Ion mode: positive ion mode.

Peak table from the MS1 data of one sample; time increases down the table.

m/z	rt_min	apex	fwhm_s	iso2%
112.519	13.11	3.2e1	6	-
435.253	13.12	4.9e1	6	-
488.176	13.12	1.0e1	4	-
571.468	13.13	1.0e1	8	-
436.267	13.14	1.3e1	4	-
117.964	13.14	1.3e1	8	-
223.998	13.15	2.4e1	9	-
435.131	13.15	9.1e0	4	-
243.891	13.16	2.5e1	8	-
158.971	13.16	1.7e1	3	-
101.509	13.16	1.2e1	6	-
319.294	13.16	9.1e0	4	-
457.245	13.17	2.7e1	3	-
223.990	13.17	2.2e1	5	-
113.021	13.18	2.4e1	22	-
184.992	13.19	4.9e1	5	-
115.968	13.19	3.3e1	19	-
435.261	13.20	4.7e1	17	-
101.075	13.20	1.7e1	10	-
458.233	13.21	1.0e1	4	-
338.286	13.22	4.9e1	10	-
435.256	13.22	4.6e1	7	-
290.612	13.22	2.3e1	3	-
158.965	13.22	1.4e1	4	-
398.323	13.22	9.1e0	7	-
223.996	13.23	2.0e1	4	-
591.114	13.23	1.0e1	6	-
112.519	13.23	2.1e1	4	-
100.014	13.23	1.6e1	20	-
527.427	13.23	1.2e1	4	-
125.973	13.23	1.1e1	4	-
492.283	13.24	1.3e1	6	-
491.179	13.25	3.2e1	4	-
113.018	13.25	2.5e1	13	-
506.265	13.25	1.9e1	6	-
137.968	13.25	1.4e1	4	-
492.160	13.25	1.0e1	3	-
509.290	13.26	3.1e1	5	-
487.367	13.26	2.9e1	6	-
526.430	13.26	2.8e1	4	-
538.177	13.27	9.1e0	4	-
140.998	13.28	3.1e1	6	-
531.399	13.28	2.3e1	3	-
313.274	13.28	2.3e1	6	-
485.296	13.28	1.2e1	6	-
582.206	13.28	1.0e1	5	-
571.447	13.28	9.6e0	3	-
302.980	13.28	4.9e1	6	-
473.269	13.28	3.3e1	9	-
1021.451	13.28	1.7e1	2	-
142.996	13.28	1.1e1	5	-
102.100	13.28	1.0e1	4	-
965.546	13.29	5.2e1	6	-
290.619	13.29	2.6e1	3	-
489.198	13.29	1.4e1	4	-
138.977	13.29	1.2e1	5	-
491.286	13.30	5.0e1	10	-
263.245	13.30	2.9e1	8	-
165.986	13.30	1.2e1	3	-
102.092	13.30	9.1e0	7	-
300.988	13.31	1.5e1	5	-
575.405	13.31	9.1e0	5	-
290.611	13.32	3.4e1	5	-
918.518	13.32	2.0e1	8	-
467.278	13.32	1.5e1	5	-
270.101	13.33	5.6e1	12	-
541.194	13.33	4.5e1	6	-
143.962	13.33	4.2e1	4	-
537.202	13.33	3.3e1	17	-
291.617	13.33	2.2e1	7	-
512.231	13.34	1.1e1	3	-
578.205	13.35	2.9e1	8	-
539.691	13.35	1.1e1	5	-
158.965	13.36	1.4e1	5	-
565.205	13.36	9.1e0	4	-
101.072	13.37	2.1e1	9	-
100.014	13.37	1.6e1	20	-
582.201	13.37	9.1e0	7	-
336.335	13.38	3.0e1	6	-
509.291	13.38	2.8e1	3	-
639.122	13.38	2.0e1	5	-
1022.449	13.38	9.1e0	3	-
542.193	13.39	1.5e1	6	-
284.915	13.39	1.2e1	5	-
110.021	13.39	2.7e1	27	-
313.269	13.39	1.8e1	5	-
1021.481	13.39	1.7e1	4	-
511.238	13.40	1.8e1	4	-
140.994	13.42	2.6e1	7	-
269.104	13.43	1.0e1	9	-
291.120	13.44	1.4e1	8	-
101.012	13.44	1.1e1	4	-
509.292	13.45	3.0e1	4	-
435.267	13.45	2.4e1	8	-
156.996	13.45	1.0e1	5	-
492.287	13.45	9.1e0	4	-
114.016	13.45	9.1e0	3	-
448.264	13.46	3.9e1	10	-
145.959	13.46	2.2e1	12	-
290.621	13.47	3.1e1	5	-
182.969	13.47	3.0e1	7	-
101.514	13.47	1.1e1	6	-
184.992	13.48	4.7e1	7	-
473.270	13.48	2.4e1	5	-
154.975	13.48	2.1e1	5	-
304.980	13.49	2.4e1	7	-
223.995	13.49	1.9e1	7	-
336.335	13.50	3.1e1	3	-
338.283	13.50	2.5e1	2	-
101.075	13.50	2.1e1	8	-
111.115	13.50	9.1e0	6	-
117.964	13.50	1.0e1	5	-
443.340	13.51	3.1e1	13	-
145.965	13.51	2.3e1	5	-
284.919	13.51	1.4e1	4	-
128.958	13.51	9.1e0	4	-
448.257	13.52	3.2e1	3	-
263.245	13.52	2.2e1	5	-
536.179	13.52	1.3e1	5	-
143.964	13.53	4.9e1	14	-
270.100	13.53	4.1e1	4	-
482.414	13.53	2.0e1	6	-
506.271	13.53	1.8e1	3	-
270.609	13.53	1.5e1	5	-
286.907	13.53	1.0e1	3	-
487.374	13.54	2.1e1	3	-
540.210	13.55	2.5e1	3	-
291.617	13.56	1.9e1	7	-
473.270	13.56	2.0e1	3	-
128.955	13.56	9.1e0	6	-
537.187	13.57	2.7e1	2	-
243.891	13.58	2.8e1	4	-
418.250	13.58	2.1e1	5	-
536.192	13.59	2.1e1	9	-
100.015	13.59	1.9e1	12	-
302.984	13.60	5.0e1	15	-
541.195	13.60	3.5e1	16	-
113.967	13.60	2.2e1	13	-
165.990	13.60	1.5e1	6	-
466.265	13.61	4.2e1	3	-
422.367	13.61	1.0e1	6	-
143.965	13.61	4.8e1	6	-
452.409	13.61	9.6e0	6	-
917.516	13.62	1.6e1	5	-
112.521	13.63	3.1e1	20	-
144.992	13.63	1.5e1	3	-
117.963	13.63	1.2e1	6	-
182.969	13.64	3.5e1	10	-
506.257	13.64	1.7e1	7	-
580.220	13.64	1.4e1	5	-
141.964	13.66	3.0e1	4	-
435.256	13.66	2.3e1	7	-
142.997	13.67	1.6e1	10	-
277.223	13.67	1.4e1	5	-
965.557	13.67	2.1e1	5	-
271.100	13.67	1.7e1	6	-
579.205	13.67	1.6e1	9	-
102.131	13.67	1.1e1	6	-
165.997	13.68	2.2e1	7	-
639.138	13.68	1.9e1	3	-
115.968	13.69	2.6e1	45	-
491.287	13.69	2.4e1	3	-
270.102	13.70	4.6e1	10	-
145.956	13.70	2.0e1	11	-
580.232	13.70	1.4e1	4	-
101.011	13.70	1.1e1	5	-
313.907	13.70	1.1e1	3	-
113.971	13.71	2.0e1	3	-
101.070	13.71	1.8e1	4	-
137.969	13.71	1.1e1	4	-
435.251	13.72	1.7e1	3	-
138.979	13.72	1.1e1	6	-
517.372	13.72	1.0e1	5	-
101.976	13.72	8.5e0	3	-
302.982	13.72	3.9e1	5	-
223.992	13.72	2.2e1	8	-
245.884	13.72	1.7e1	5	-
143.963	13.74	5.8e1	24	-
101.077	13.74	2.1e1	3	-
448.262	13.74	1.8e1	4	-
300.990	13.74	1.1e1	5	-
524.368	13.75	2.5e1	5	-
540.454	13.75	1.5e1	3	-
512.420	13.75	1.5e1	3	-
144.985	13.75	1.3e1	6	-
141.001	13.77	3.9e1	18	-
186.985	13.77	3.0e1	10	-
112.521	13.77	2.9e1	10	-
466.274	13.77	2.5e1	4	-
790.588	13.78	1.2e1	4	-
102.095	13.78	1.1e1	6	-
111.522	13.79	4.5e1	5	-
524.379	13.79	2.5e1	6	-
337.288	13.80	5.8e1	5	-
452.403	13.80	2.2e1	6	-
418.250	13.83	1.3e1	6	-
377.322	13.83	9.1e0	7	-
473.352	13.84	1.5e1	7	-
155.009	13.84	9.1e0	3	-
702.533	13.85	1.5e1	4	-
394.360	13.85	1.2e1	6	-
447.259	13.86	1.5e1	3	-
117.963	13.86	1.2e1	5	-
746.559	13.87	1.3e1	6	-
417.253	13.88	4.4e1	7	-
408.375	13.89	1.6e1	5	-
101.508	13.89	1.5e1	8	-
143.966	13.90	5.5e1	5	-
355.285	13.92	9.1e0	3	-
243.891	13.93	5.2e1	11	-
112.520	13.93	3.6e1	18	-
111.522	13.94	4.9e1	7	-
223.995	13.94	2.2e1	16	-
245.888	13.94	2.0e1	8	-
284.916	13.94	1.9e1	6	-
145.962	13.94	1.8e1	4	-
137.969	13.94	9.6e0	9	-
570.469	13.95	1.6e1	4	-
435.258	13.95	1.2e1	6	-
663.448	13.95	1.0e1	4	-
418.242	13.95	9.7e0	8	-
113.019	13.96	3.0e1	39	-
100.017	13.97	1.7e1	10	-
438.402	13.97	1.3e1	6	-
313.911	13.97	1.0e1	9	-
165.987	13.98	1.4e1	5	-
491.184	13.98	1.3e1	4	-
113.964	13.98	1.3e1	5	-
443.336	13.99	1.0e1	4	-
337.275	13.99	3.4e1	6	-
506.268	13.99	1.2e1	3	-
417.247	14.00	2.6e1	7	-
186.981	14.01	2.9e1	3	-
101.015	14.01	1.6e1	15	-
141.988	14.02	3.8e1	5	-
263.242	14.02	1.7e1	2	-
145.961	14.03	1.8e1	3	-
491.176	14.03	1.2e1	4	-
417.238	14.04	3.3e1	8	-
641.135	14.04	1.1e1	4	-
270.602	14.05	1.6e1	3	-
685.109	14.05	1.0e1	4	-
113.972	14.05	1.1e1	6	-
269.095	14.05	1.1e1	4	-
256.917	14.05	9.3e0	3	-
243.891	14.06	3.5e1	5	-
154.974	14.06	1.6e1	8	-
378.353	14.06	1.3e1	4	-
619.444	14.06	1.1e1	7	-
141.961	14.07	1.8e1	5	-
291.616	14.07	1.3e1	4	-
100.015	14.08	1.5e1	3	-
302.982	14.09	2.3e1	6	-
397.380	14.09	1.5e1	4	-
184.994	14.10	4.3e1	4	-
271.600	14.10	1.8e1	4	-
746.542	14.10	9.1e0	4	-
578.204	14.10	3.0e1	13	-
537.193	14.10	2.8e1	5	-
536.185	14.10	2.6e1	5	-
102.088	14.10	1.2e1	5	-
102.130	14.10	1.1e1	7	-
137.970	14.10	1.1e1	3	-
338.282	14.11	1.2e1	5	-
453.403	14.11	1.1e1	3	-
337.155	14.12	4.6e1	4	-
261.228	14.12	2.4e1	4	-
570.459	14.12	2.1e1	4	-
987.525	14.12	1.3e1	7	-
658.501	14.12	1.1e1	5	-
271.103	14.13	4.7e1	2	-
223.990	14.13	2.1e1	8	-
182.189	14.13	1.2e1	3	-
186.982	14.14	3.1e1	5	-
540.198	14.16	4.7e1	8	-
140.997	14.16	2.9e1	6	-
965.547	14.16	4.9e1	4	-
449.269	14.16	3.6e1	6	-
641.107	14.16	1.8e1	5	-
142.995	14.16	1.6e1	18	-
511.234	14.17	2.1e1	4	-
145.957	14.17	1.7e1	4	-
165.996	14.17	1.5e1	4	-
422.378	14.17	1.5e1	7	-
313.918	14.17	1.1e1	4	-
138.987	14.17	9.1e0	4	-
537.192	14.18	3.2e1	8	-
182.972	14.18	3.2e1	13	-
711.469	14.18	2.5e1	7	-
304.983	14.18	1.1e1	5	-
506.269	14.19	3.1e1	5	-
532.418	14.19	1.7e1	7	-
712.493	14.19	9.1e0	5	-
290.615	14.20	3.5e1	5	-
1121.385	14.20	9.1e0	6	-
682.149	14.21	9.1e0	3	-
137.977	14.21	9.0e0	6	-
245.884	14.21	1.6e1	3	-
110.020	14.21	1.5e1	7	-
598.499	14.21	9.1e0	5	-
570.463	14.22	2.2e1	4	-
484.297	14.22	1.4e1	3	-
312.267	14.23	4.1e1	9	-
1021.443	14.23	2.6e1	7	-
144.982	14.23	1.7e1	4	-
243.891	14.24	3.9e1	9	-
141.002	14.24	2.8e1	6	-
733.460	14.24	2.4e1	6	-
352.320	14.25	2.7e1	4	-
422.385	14.25	1.5e1	6	-
337.276	14.26	1.8e1	8	-
291.108	14.26	1.3e1	3	-
433.239	14.26	1.3e1	3	-
580.198	14.26	1.3e1	4	-
542.211	14.27	3.6e1	9	-
492.456	14.27	9.1e0	8	-
186.986	14.27	3.1e1	2	-
417.248	14.27	2.2e1	7	-
110.022	14.27	1.5e1	10	-
575.427	14.27	1.1e1	6	-
223.997	14.28	2.8e1	4	-
291.618	14.28	2.5e1	12	-
512.227	14.28	1.9e1	13	-
443.328	14.28	1.5e1	4	-
263.242	14.28	1.2e1	8	-
641.127	14.29	1.7e1	3	-
511.233	14.30	2.6e1	5	-
687.139	14.30	1.4e1	5	-
483.270	14.31	5.0e1	3	-
540.193	14.31	4.5e1	7	-
599.401	14.31	1.1e1	5	-
102.129	14.31	1.0e1	3	-
138.978	14.31	9.1e0	6	-
302.984	14.32	4.7e1	5	-
526.440	14.32	1.8e1	5	-
117.966	14.32	9.1e0	14	-
184.992	14.32	5.8e1	29	-
506.262	14.32	3.3e1	4	-
1021.456	14.32	2.3e1	3	-
633.410	14.32	9.1e0	4	-
143.965	14.33	5.3e1	13	-
241.892	14.33	1.6e1	5	-
100.013	14.33	1.6e1	13	-
639.131	14.34	3.0e1	17	-
113.016	14.34	2.5e1	4	-
511.746	14.34	1.0e1	4	-
292.115	14.34	8.5e0	3	-
967.548	14.35	3.9e1	8	-
641.138	14.35	1.7e1	4	-
165.993	14.35	1.6e1	7	-
443.337	14.36	2.3e1	5	-
269.097	14.36	9.1e0	8	-
543.209	14.37	2.4e1	8	-
101.510	14.37	1.4e1	8	-
243.891	14.38	3.3e1	4	-
399.313	14.38	1.2e1	7	-
746.556	14.38	9.1e0	5	-
102.127	14.38	1.0e1	3	-
1023.472	14.40	2.9e1	11	-
312.268	14.40	2.6e1	7	-
304.977	14.40	2.0e1	5	-
684.165	14.40	1.1e1	4	-
271.100	14.41	4.7e1	6	-
967.555	14.41	4.2e1	4	-
480.454	14.41	1.2e1	6	-
537.189	14.42	2.0e1	9	-
513.251	14.42	1.6e1	4	-
378.368	14.42	1.5e1	4	-
552.552	14.42	1.2e1	6	-
449.267	14.43	5.7e1	22	-
543.199	14.43	2.8e1	5	-
101.074	14.43	2.7e1	30	-
115.969	14.43	1.9e1	9	-
512.737	14.43	1.1e1	7	-
284.914	14.44	1.7e1	10	-
538.190	14.44	1.7e1	6	-
494.473	14.44	1.4e1	3	-
144.990	14.44	1.2e1	3	-
300.988	14.44	9.1e0	6	-
578.197	14.45	2.4e1	13	-
369.199	14.45	1.1e1	5	-
101.512	14.45	1.0e1	3	-
433.237	14.46	1.0e1	7	-
540.706	14.46	9.1e0	6	-
367.197	14.47	2.9e1	4	-
508.268	14.47	1.4e1	6	-
270.605	14.48	2.5e1	4	-
113.969	14.48	1.1e1	13	-
507.275	14.49	5.7e1	20	-
606.594	14.49	1.2e1	3	-
112.520	14.50	3.4e1	34	-
641.112	14.50	1.9e1	5	-
687.129	14.50	1.7e1	3	-
672.524	14.50	9.1e0	4	-
582.224	14.50	8.5e0	6	-
304.978	14.51	2.0e1	3	-
466.427	14.51	1.7e1	5	-
987.505	14.51	1.3e1	3	-
592.595	14.51	1.1e1	5	-
540.193	14.52	4.3e1	5	-
